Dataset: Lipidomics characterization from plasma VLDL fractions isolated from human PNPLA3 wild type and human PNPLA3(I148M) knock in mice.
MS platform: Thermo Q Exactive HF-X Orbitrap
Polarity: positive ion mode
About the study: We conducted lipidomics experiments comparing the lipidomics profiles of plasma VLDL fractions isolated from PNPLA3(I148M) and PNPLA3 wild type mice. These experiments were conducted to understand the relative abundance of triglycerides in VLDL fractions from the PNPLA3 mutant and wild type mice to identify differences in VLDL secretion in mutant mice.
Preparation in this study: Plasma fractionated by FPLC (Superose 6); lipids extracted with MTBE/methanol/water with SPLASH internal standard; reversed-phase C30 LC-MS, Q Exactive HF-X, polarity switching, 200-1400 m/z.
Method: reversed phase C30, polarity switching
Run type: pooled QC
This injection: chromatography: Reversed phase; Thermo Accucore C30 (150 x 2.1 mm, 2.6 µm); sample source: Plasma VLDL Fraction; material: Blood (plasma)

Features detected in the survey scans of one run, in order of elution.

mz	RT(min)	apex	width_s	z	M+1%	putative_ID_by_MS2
1014.9156	13.13	2.0e6	21	1	72
1176.3415	13.13	2.0e6	18	-	-
837.6142	13.13	1.2e6	46	1	33
1161.3414	13.13	1.1e6	15	1	107
768.5528	13.22	1.5e6	18	1	49
786.5995	13.30	8.5e7	20	1	50	C44H85NO8P+
808.5813	13.30	2.5e6	18	1	49
723.6001	13.42	5.2e6	321	-	-
724.6036	13.45	2.6e6	261	-	-
760.1372	13.49	2.0e6	19	-	-
759.1563	13.49	1.7e6	6	1	72
764.3388	13.49	1.6e6	12	1	77
923.2895	13.49	1.2e6	16	1	81
764.2153	13.51	9.1e6	17	1	33
775.2338	13.51	2.1e6	16	-	-
759.2527	13.52	6.0e6	4	-	-
759.3018	13.52	2.8e6	17	-	-
922.2897	13.52	1.6e6	13	-	-
761.2998	13.52	1.1e6	15	-	-
799.2471	13.53	1.3e6	16	1	70
743.1970	13.54	1.6e6	17	-	-
759.2830	13.55	3.5e6	6	-	-
760.2999	13.55	2.4e6	16	-	-
758.2207	13.57	5.0e8	19	1	74
788.2267	13.57	5.8e6	17	1	48
214.2504	13.57	1.2e6	8	-	-
785.2312	13.57	2.1e7	18	1	72
840.2614	13.57	1.4e6	19	-	-
744.1976	13.57	1.2e6	16	1	68
759.3249	13.57	1.2e6	15	-	-
824.2478	13.58	5.8e6	18	1	75
759.1401	13.58	2.5e6	18	-	-
752.1750	13.58	1.6e6	12	-	-
753.1645	13.58	1.3e6	12	-	-
823.2467	13.59	6.7e6	19	-	-
837.2623	13.60	4.1e6	20	1	78
772.2359	13.61	6.9e6	17	1	68
787.2263	13.62	1.2e7	18	-	-
759.1566	13.63	2.3e6	8	-	-
752.1729	13.68	1.1e6	4	-	-
